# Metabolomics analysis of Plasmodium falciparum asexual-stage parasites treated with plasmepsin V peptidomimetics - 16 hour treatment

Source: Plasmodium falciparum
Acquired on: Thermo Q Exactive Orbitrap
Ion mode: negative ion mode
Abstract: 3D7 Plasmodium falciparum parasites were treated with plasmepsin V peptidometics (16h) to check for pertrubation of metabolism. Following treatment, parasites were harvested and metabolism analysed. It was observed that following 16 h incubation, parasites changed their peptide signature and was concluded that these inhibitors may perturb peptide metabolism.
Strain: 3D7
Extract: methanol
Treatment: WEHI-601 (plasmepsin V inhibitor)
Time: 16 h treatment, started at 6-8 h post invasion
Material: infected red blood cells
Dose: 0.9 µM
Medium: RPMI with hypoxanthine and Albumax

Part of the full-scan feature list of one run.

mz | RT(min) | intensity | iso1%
656.881 | 10.23 | 4.6e4 | -
652.789 | 10.25 | 1.3e5 | -
170.080 | 10.26 | 1.5e5 | -
96.988 | 10.26 | 1.2e5 | -
388.116 | 10.26 | 6.6e4 | -
577.468 | 10.26 | 6.5e4 | -
306.077 | 10.26 | 5.0e4 | -
553.945 | 10.28 | 7.2e4 | -
516.333 | 10.28 | 5.7e4 | -
435.935 | 10.29 | 1.8e5 | -
489.303 | 10.29 | 1.6e5 | 30
488.309 | 10.29 | 1.0e5 | -
634.180 | 10.29 | 1.0e5 | -
679.505 | 10.29 | 9.5e4 | -
577.969 | 10.29 | 8.4e4 | -
649.958 | 10.29 | 5.8e4 | -
682.933 | 10.31 | 1.7e5 | -
348.092 | 10.31 | 1.3e5 | -
160.098 | 10.31 | 8.5e4 | -
202.109 | 10.31 | 8.2e4 | -
744.933 | 10.31 | 6.0e4 | -
618.959 | 10.33 | 9.6e4 | -
512.473 | 10.33 | 8.1e4 | -
264.109 | 10.33 | 7.0e4 | -
510.993 | 10.34 | 2.4e5 | -
788.897 | 10.34 | 1.0e5 | -
555.988 | 10.34 | 8.7e4 | -
749.002 | 10.34 | 8.6e4 | -
259.118 | 10.34 | 6.8e4 | -
523.984 | 10.34 | 6.5e4 | -
196.062 | 10.36 | 9.4e4 | -
899.048 | 10.36 | 8.0e4 | -
199.171 | 10.36 | 7.7e4 | -
158.119 | 10.36 | 6.8e4 | -
227.167 | 10.36 | 6.6e4 | -
96.970 | 10.36 | 6.3e4 | -
638.968 | 10.37 | 1.5e5 | -
565.976 | 10.37 | 1.5e5 | -
685.027 | 10.37 | 1.4e5 | 52
121.030 | 10.37 | 7.7e4 | -
367.035 | 10.39 | 1.3e5 | -
687.121 | 10.39 | 8.5e4 | -
616.985 | 10.40 | 8.8e4 | -
278.087 | 10.40 | 7.6e4 | -
696.018 | 10.42 | 1.3e5 | -
171.139 | 10.43 | 1.1e5 | -
534.006 | 10.43 | 4.6e4 | -
815.067 | 10.45 | 2.6e5 | -
387.046 | 10.45 | 2.1e5 | -
93.973 | 10.45 | 1.6e5 | -
521.152 | 10.45 | 1.3e5 | -
239.140 | 10.45 | 9.6e4 | -
665.139 | 10.45 | 5.8e4 | -
632.044 | 10.46 | 1.4e5 | -
345.052 | 10.46 | 1.1e5 | -
101.735 | 10.46 | 7.6e4 | -
144.981 | 10.46 | 5.9e4 | -
122.963 | 10.46 | 5.0e4 | -
184.098 | 10.48 | 1.5e5 | -
793.082 | 10.48 | 1.5e5 | -
259.102 | 10.48 | 1.3e5 | -
497.135 | 10.48 | 6.8e4 | -
713.292 | 10.48 | 5.1e4 | -
758.259 | 10.48 | 5.0e4 | -
779.238 | 10.49 | 1.8e5 | -
885.202 | 10.49 | 1.8e5 | -
448.180 | 10.49 | 1.8e5 | -
541.136 | 10.49 | 1.4e5 | -
850.134 | 10.49 | 1.1e5 | -
321.074 | 10.49 | 1.0e5 | -
225.150 | 10.49 | 6.1e4 | -
463.260 | 10.51 | 2.2e5 | 24
735.273 | 10.51 | 1.7e5 | -
325.184 | 10.51 | 1.1e5 | -
100.989 | 10.51 | 6.3e4 | -
1053.167 | 10.51 | 5.8e4 | -
757.256 | 10.53 | 2.7e5 | -
969.184 | 10.53 | 1.9e5 | 33
581.155 | 10.53 | 1.6e5 | -
93.973 | 10.53 | 1.4e5 | -
235.075 | 10.53 | 1.0e5 | -
101.736 | 10.53 | 8.6e4 | -
892.126 | 10.53 | 6.2e4 | -
184.960 | 10.53 | 5.2e4 | -
863.221 | 10.54 | 2.3e5 | -
647.102 | 10.54 | 2.2e5 | -
136.007 | 10.54 | 1.4e5 | -
249.056 | 10.54 | 1.0e5 | -
319.097 | 10.54 | 6.0e4 | -
426.135 | 10.54 | 5.2e4 | -
322.069 | 10.54 | 5.2e4 | -
773.076 | 10.56 | 1.5e5 | -
731.085 | 10.57 | 2.2e5 | -
762.085 | 10.57 | 1.8e5 | -
720.092 | 10.57 | 1.3e5 | -
921.032 | 10.57 | 1.0e5 | -
605.136 | 10.57 | 9.4e4 | -
643.034 | 10.60 | 1.6e5 | -
753.067 | 10.60 | 9.9e4 | -
1075.149 | 10.60 | 9.9e4 | -
